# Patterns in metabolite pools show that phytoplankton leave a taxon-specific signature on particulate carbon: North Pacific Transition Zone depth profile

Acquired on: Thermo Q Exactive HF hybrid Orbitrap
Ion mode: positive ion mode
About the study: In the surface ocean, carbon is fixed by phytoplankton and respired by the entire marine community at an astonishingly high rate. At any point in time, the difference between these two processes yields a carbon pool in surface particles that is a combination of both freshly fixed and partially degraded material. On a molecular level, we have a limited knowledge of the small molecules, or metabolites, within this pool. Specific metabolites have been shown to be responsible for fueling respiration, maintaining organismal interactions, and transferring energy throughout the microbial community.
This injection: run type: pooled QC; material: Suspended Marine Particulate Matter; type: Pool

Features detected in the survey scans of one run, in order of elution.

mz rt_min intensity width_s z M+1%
63.058 14.13 5.7e4 75 - -
95.086 14.13 3.8e4 185 - -
158.027 14.14 4.0e4 27 - -
415.981 14.14 3.3e4 10 - -
118.065 14.16 2.6e5 45 - -
104.107 14.16 2.5e5 39 - -
233.980 14.16 4.2e4 97 - -
128.071 14.16 3.8e4 74 - -
267.977 14.16 3.3e4 75 - -
150.112 14.16 3.3e4 32 - -
314.001 14.18 2.0e5 168 - -
158.015 14.18 5.3e4 76 - -
256.263 14.18 3.2e4 24 - -
279.019 14.18 3.1e4 15 - -
226.021 14.19 1.3e5 170 - -
502.915 14.19 3.2e4 21 - -
384.221 14.19 3.1e4 54 - -
237.987 14.21 1.1e5 73 - -
239.985 14.21 4.9e4 73 - -
648.885 14.21 3.4e4 70 - -
85.040 14.21 3.3e4 15 - -
102.022 14.22 3.8e4 101 - -
284.988 14.24 5.4e4 97 - -
315.999 14.24 4.3e4 17 - -
114.066 14.25 3.1e4 62 - -
108.081 14.30 3.4e4 102 - -
416.987 14.30 3.1e4 12 - -
140.004 14.31 1.0e5 176 - -
199.006 14.31 8.4e4 75 - -
238.988 14.31 4.9e4 43 - -
175.098 14.31 3.3e4 18 - -
126.041 14.33 1.4e5 200 - -
155.982 14.33 1.1e5 75 - -
167.013 14.33 8.4e4 83 - -
224.037 14.33 4.5e4 102 - -
414.979 14.33 3.9e4 13 - -
649.883 14.33 3.8e4 50 - -
241.019 14.34 1.9e5 144 - -
712.878 14.34 3.7e4 12 - -
149.060 14.36 6.6e4 26 - -
85.077 14.36 3.1e4 6 - -
125.045 14.37 1.7e5 199 - -
499.952 14.37 4.8e4 17 - -
167.154 14.37 3.3e4 47 - -
182.024 14.39 9.3e4 55 - -
167.007 14.39 4.8e4 75 - -
118.035 14.39 3.8e4 50 - -
100.025 14.40 2.3e5 157 - -
84.012 14.40 9.6e4 200 - -
83.015 14.40 8.5e4 199 - -
369.050 14.40 5.3e4 12 - -
232.119 14.40 3.2e4 30 - -
348.967 14.42 2.5e5 5 1 37
224.979 14.42 1.3e5 4 - -
242.977 14.42 1.1e5 4 - -
203.150 14.42 8.9e4 12 - -
285.004 14.42 8.9e4 5 - -
327.993 14.42 7.5e4 5 - -
356.938 14.42 5.0e4 50 - -
141.000 14.42 3.4e4 13 - -
144.102 14.42 3.2e4 31 - -
325.030 14.43 5.5e4 14 - -
304.977 14.43 4.4e4 4 - -
266.006 14.43 3.4e4 5 - -
118.123 14.45 1.6e5 651 - -
209.048 14.45 1.1e5 81 - -
365.958 14.45 4.3e4 16 - -
72.045 14.45 3.3e4 12 - -
339.921 14.45 3.2e4 15 - -
82.538 14.46 6.8e4 43 - -
121.966 14.46 4.0e4 26 - -
122.547 14.48 1.7e5 35 - -
760.451 14.48 8.2e4 5 - -
406.984 14.48 3.4e4 10 - -
130.159 14.49 2.3e5 20 - -
134.027 14.49 2.3e5 27 - -
495.869 14.49 2.0e5 43 - -
103.051 14.49 1.8e5 23 - -
826.985 14.49 1.2e5 18 - -
759.452 14.49 9.7e4 16 - -
708.497 14.49 9.1e4 13 1 66
482.965 14.49 7.7e4 37 - -
135.101 14.49 5.4e4 11 - -
116.001 14.51 2.1e5 28 - -
448.899 14.51 2.1e5 36 - -
134.025 14.51 2.1e5 34 - -
711.991 14.51 2.0e5 22 - -
700.857 14.51 1.8e5 36 - -
535.506 14.51 1.6e5 14 - -
815.851 14.51 1.3e5 23 - -
875.444 14.51 1.2e5 15 - -
816.949 14.51 1.2e5 15 - -
702.854 14.51 1.2e5 36 - -
626.889 14.51 1.1e5 26 - -
765.994 14.51 1.1e5 13 1 72
462.978 14.51 1.1e5 16 - -
678.887 14.51 1.1e5 16 - -
536.505 14.51 1.1e5 14 - -
880.988 14.51 1.0e5 13 - -
683.830 14.51 8.9e4 23 - -
231.994 14.51 8.3e4 23 - -
497.866 14.51 8.0e4 42 - -
232.999 14.51 7.5e4 21 - -
94.544 14.51 7.4e4 37 - -
295.988 14.51 7.0e4 26 - -
510.846 14.51 6.9e4 6 - -
702.954 14.51 6.3e4 28 - -
134.034 14.51 5.8e4 15 - -
335.964 14.51 5.8e4 32 - -
828.881 14.51 5.8e4 5 - -
625.840 14.51 5.7e4 16 - -
179.010 14.51 5.4e4 41 - -
310.952 14.51 5.4e4 15 - -
644.459 14.51 5.3e4 4 - -
514.894 14.51 4.4e4 30 - -
167.082 14.51 3.1e4 42 - -
596.996 14.52 2.0e5 22 - -
690.971 14.52 1.9e5 16 - -
823.490 14.52 1.4e5 14 1 54
826.885 14.52 1.2e5 22 - -
483.899 14.52 1.1e5 33 - -
597.959 14.52 8.8e4 33 - -
587.859 14.52 7.8e4 22 - -
367.007 14.52 6.4e4 16 - -
818.947 14.52 5.4e4 10 - -
817.449 14.52 5.3e4 8 - -
602.889 14.52 4.9e4 37 - -
512.877 14.52 3.2e4 5 - -
461.928 14.54 2.1e5 48 - -
577.973 14.54 2.0e5 20 - -
535.895 14.54 1.4e5 25 1 39
482.001 14.54 8.8e4 17 - -
456.884 14.54 8.5e4 32 - -
701.956 14.54 6.4e4 16 - -
261.997 14.54 6.2e4 57 - -
798.824 14.54 4.8e4 19 - -
685.828 14.54 4.5e4 11 - -
814.901 14.55 2.1e5 21 - -
395.950 14.55 2.0e5 37 - -
609.863 14.55 1.8e5 30 - -
713.888 14.55 9.3e4 21 - -
881.987 14.55 8.6e4 13 - -
701.857 14.55 6.7e4 15 - -
701.905 14.55 5.5e4 13 - -
680.884 14.55 5.3e4 16 - -
227.482 14.55 5.0e4 11 - -
665.838 14.55 4.8e4 23 - -
124.076 14.55 4.0e4 15 - -
252.022 14.55 3.5e4 9 - -
584.913 14.57 2.5e5 30 - -
163.133 14.57 5.0e4 124 - -
347.984 14.57 4.9e4 23 - -
126.074 14.57 4.0e4 7 - -
583.916 14.58 2.6e5 27 - -
874.446 14.58 1.2e5 14 - -
611.860 14.58 9.3e4 27 - -
627.890 14.58 4.4e4 27 - -
597.897 14.58 3.6e4 17 - -
816.851 14.58 3.5e4 16 - -
394.954 14.60 2.2e5 35 - -
370.939 14.60 1.5e5 36 - -
598.893 14.60 9.9e4 31 - -
585.862 14.60 9.7e4 37 - -
279.961 14.60 7.4e4 42 - -
576.976 14.60 5.8e4 17 - -
481.005 14.60 5.8e4 17 - -
724.856 14.60 5.4e4 20 - -
667.837 14.60 5.0e4 31 - -
563.893 14.61 9.5e4 19 - -
817.849 14.61 7.4e4 17 1 37
294.938 14.61 7.2e4 36 - -
610.863 14.61 6.3e4 37 - -
308.197 14.61 5.6e4 14 - -
472.879 14.61 3.7e4 4 - -
82.053 14.61 3.6e4 144 - -
716.836 14.61 3.0e4 14 - -
105.954 14.63 1.2e5 149 - -
444.867 14.63 1.1e5 65 - -
470.882 14.63 1.1e5 37 - -
462.929 14.63 8.0e4 41 - -
825.988 14.63 7.9e4 15 - -
368.905 14.63 7.8e4 42 - -
241.003 14.63 7.4e4 47 - -
692.967 14.63 7.4e4 15 - -
568.836 14.63 6.6e4 42 - -
477.906 14.63 6.6e4 42 - -
132.632 14.63 3.3e4 11 - -
154.097 14.63 3.2e4 6 - -
252.977 14.64 2.0e5 47 - -
513.893 14.64 1.4e5 37 - -
145.979 14.64 1.2e5 505 - -
817.948 14.64 9.9e4 15 - -
367.971 14.64 9.6e4 39 - -
227.478 14.64 5.5e4 26 - -
235.938 14.64 4.7e4 46 - -
354.924 14.64 4.7e4 16 - -
135.076 14.64 3.5e4 6 - -
235.950 14.64 3.4e4 32 - -
148.097 14.64 3.2e4 13 - -
369.943 14.66 8.0e4 24 - -
551.873 14.66 6.9e4 34 - -
712.952 14.66 6.8e4 37 - -
498.863 14.66 6.6e4 28 - -
292.048 14.66 6.0e4 37 - -
279.019 14.66 5.6e4 60 - -
409.931 14.66 5.6e4 41 - -
322.847 14.66 4.4e4 60 - -
252.013 14.66 3.8e4 24 - -
768.492 14.66 3.6e4 8 - -
436.879 14.66 3.4e4 16 - -
422.898 14.67 2.2e5 56 - -
296.972 14.67 1.7e5 38 - -
512.896 14.67 9.6e4 45 - -
111.039 14.67 9.2e4 26 - -
463.925 14.67 9.1e4 41 - -
374.932 14.67 7.8e4 37 - -
177.054 14.67 7.4e4 47 - -
251.985 14.67 6.6e4 71 - -
628.886 14.67 6.5e4 27 - -
249.027 14.67 5.2e4 27 - -
828.882 14.67 4.7e4 11 - -
449.900 14.67 4.4e4 20 - -
96.056 14.67 4.4e4 23 - -
197.009 14.67 3.8e4 7 - -
278.211 14.67 3.5e4 6 - -
326.844 14.67 3.1e4 11 - -
220.024 14.69 1.1e5 54 - -
115.059 14.69 9.7e4 19 - -
458.883 14.69 8.7e4 29 - -
450.896 14.69 8.3e4 33 - -
280.958 14.69 6.4e4 54 - -
324.846 14.69 6.4e4 77 - -
247.167 14.69 4.2e4 12 - -
115.557 14.72 1.6e5 35 - -
369.050 14.72 9.9e4 24 - -
339.920 14.72 4.6e4 12 - -
126.091 14.72 3.3e4 10 - -
147.977 14.74 5.5e4 31 - -
95.546 14.75 8.4e4 39 - -
274.274 14.75 3.6e4 20 - -
270.279 14.75 3.4e4 5 - -
252.964 14.77 1.1e5 43 - -
98.060 14.77 4.1e4 90 - -
206.991 14.77 3.7e4 22 - -
701.905 14.77 3.2e4 9 - -
247.025 14.78 1.0e5 57 - -
100.040 14.78 5.2e4 11 - -
120.091 14.78 4.4e4 18 - -
223.023 14.78 3.8e4 8 - -
249.185 14.80 4.0e4 200 - -
760.451 14.80 3.9e4 7 - -
405.988 14.81 3.7e4 12 - -
481.004 14.81 3.2e4 5 - -
135.066 14.81 3.1e4 20 - -
115.060 14.83 8.5e4 21 - -
227.482 14.83 4.6e4 13 - -
189.113 14.83 3.8e4 53 - -
187.999 14.83 3.4e4 12 - -
95.049 14.83 3.2e4 10 - -
119.083 14.83 3.2e4 6 - -
263.054 14.84 3.7e4 18 - -
381.971 14.86 4.3e4 64 - -
60.056 14.86 3.9e4 4 - -
724.857 14.88 3.2e4 4 - -
246.028 14.89 1.6e5 61 - -
138.103 14.89 3.7e4 75 - -
701.858 14.91 5.2e4 27 - -
190.957 14.92 1.4e5 63 - -
423.899 14.92 5.6e4 54 - -
124.076 14.92 4.8e4 56 - -
685.828 14.92 4.1e4 16 - -
105.034 14.92 3.3e4 13 - -
322.935 14.92 3.1e4 12 - -
147.984 14.94 2.7e5 575 - -
421.902 14.94 1.7e5 55 - -
270.279 14.94 4.1e4 52 - -
137.983 14.95 2.0e5 51 - -
228.069 14.95 6.7e4 44 - -
798.824 14.95 3.7e4 5 - -
472.878 14.95 3.4e4 16 - -
436.879 14.95 3.1e4 9 - -
120.102 14.95 3.1e4 26 - -
262.034 14.97 5.9e4 57 - -
665.839 14.97 3.9e4 5 - -
206.991 14.97 3.3e4 16 - -
190.108 14.97 3.0e4 7 - -
97.076 14.98 1.8e5 121 - -
236.985 14.98 6.4e4 60 - -
313.176 14.98 4.2e4 45 - -
147.931 14.98 3.6e4 8 - -
442.869 15.00 1.3e5 64 - -
162.103 15.00 3.7e4 5 - -
179.981 15.01 4.0e4 50 - -
195.088 15.01 3.8e4 62 - -
167.154 15.01 3.3e4 81 - -
396.914 15.04 1.2e5 47 - -
404.987 15.04 9.4e4 63 1 35
124.112 15.04 3.1e4 7 - -
223.977 15.06 2.1e5 77 - -
264.013 15.06 7.5e4 55 - -
256.263 15.06 4.5e4 45 - -
261.005 15.07 7.1e4 56 - -
187.144 15.07 6.4e4 74 - -
168.077 15.07 4.0e4 67 - -
142.086 15.09 5.3e4 58 - -
278.969 15.09 4.4e4 8 - -
161.970 15.10 1.8e5 61 - -
151.098 15.10 5.1e4 10 - -
277.199 15.10 4.8e4 55 - -
130.050 15.10 4.8e4 54 - -
135.102 15.10 4.7e4 103 - -
340.944 15.10 3.9e4 34 - -
130.098 15.10 3.9e4 73 - -
126.091 15.10 3.6e4 15 - -
446.865 15.10 3.2e4 5 - -
167.107 15.10 3.2e4 5 - -
223.005 15.12 1.9e5 60 - -
121.966 15.12 5.2e4 34 - -
365.958 15.13 5.7e4 41 - -
147.076 15.13 5.3e4 51 - -
339.920 15.13 3.6e4 55 - -
82.053 15.13 3.3e4 25 - -
436.879 15.13 3.1e4 13 - -
150.103 15.15 3.8e4 115 - -
72.045 15.15 3.1e4 13 - -
116.118 15.16 1.1e5 72 - -
379.938 15.16 4.5e4 30 - -
156.138 15.16 3.4e4 5 - -
239.128 15.16 3.2e4 9 - -
363.960 15.18 1.6e5 50 1 31
258.955 15.18 4.1e4 31 - -
406.984 15.18 3.6e4 26 - -
187.999 15.18 3.2e4 43 - -
222.112 15.19 1.7e5 652 - -
186.160 15.19 8.0e4 66 - -
199.181 15.19 4.6e4 101 - -
278.211 15.19 4.3e4 79 - -
287.002 15.19 3.7e4 7 - -
266.977 15.19 3.5e4 9 - -
398.910 15.19 3.2e4 6 - -
325.030 15.21 5.7e4 45 - -
400.912 15.21 4.4e4 31 - -
286.967 15.21 4.2e4 24 - -
95.086 15.21 4.1e4 60 - -
139.050 15.21 3.1e4 57 - -
326.925 15.22 4.1e4 57 - -
314.908 15.22 3.4e4 28 - -
329.991 15.22 3.2e4 26 - -
190.050 15.22 3.0e4 28 - -
322.946 15.24 9.5e4 38 - -
322.935 15.24 3.7e4 26 - -
190.108 15.24 3.3e4 35 - -
91.095 15.24 3.2e4 9 - -
223.096 15.24 3.2e4 10 - -
103.956 15.25 2.4e5 382 - -
385.935 15.25 1.2e5 35 - -
399.911 15.25 5.8e4 43 - -
263.030 15.25 4.7e4 62 - -
266.006 15.25 4.2e4 74 - -
181.052 15.25 3.1e4 13 - -
386.931 15.27 1.4e5 37 1 21
397.912 15.27 6.0e4 40 - -
468.904 15.27 3.8e4 9 - -
274.274 15.27 3.8e4 21 - -
284.295 15.27 3.8e4 14 - -
384.221 15.27 3.7e4 6 - -
95.049 15.27 3.5e4 19 - -
401.247 15.27 3.2e4 4 - -
280.263 15.28 9.2e4 120 - -
158.154 15.28 5.6e4 103 - -
147.977 15.28 5.4e4 51 - -
257.149 15.28 5.0e4 118 - -
135.066 15.28 4.4e4 79 - -
227.481 15.28 3.8e4 30 - -
242.977 15.30 1.2e5 95 - -
213.094 15.30 6.4e4 80 - -
170.118 15.30 4.5e4 56 - -
96.056 15.30 3.4e4 67 - -
223.023 15.31 6.5e4 21 - -
312.910 15.31 6.1e4 81 - -
285.004 15.33 1.1e5 92 - -
260.988 15.33 5.2e4 41 - -
373.058 15.33 3.9e4 65 - -
353.207 15.33 3.6e4 51 - -
114.055 15.33 3.2e4 18 - -
224.979 15.35 1.6e5 107 - -
286.001 15.35 1.2e5 92 - -
327.993 15.35 1.0e5 73 - -
126.078 15.35 4.7e4 40 - -
210.087 15.35 4.0e4 103 - -
85.085 15.35 3.3e4 165 - -
115.123 15.36 3.6e4 72 - -
349.968 15.39 1.0e5 84 - -
304.977 15.39 6.8e4 63 - -
228.196 15.39 6.8e4 109 - -
365.207 15.39 4.2e4 59 - -
364.945 15.39 3.3e4 19 - -
350.964 15.41 1.1e5 55 - -
159.017 15.41 5.9e4 85 - -
276.196 15.42 1.8e5 416 - -
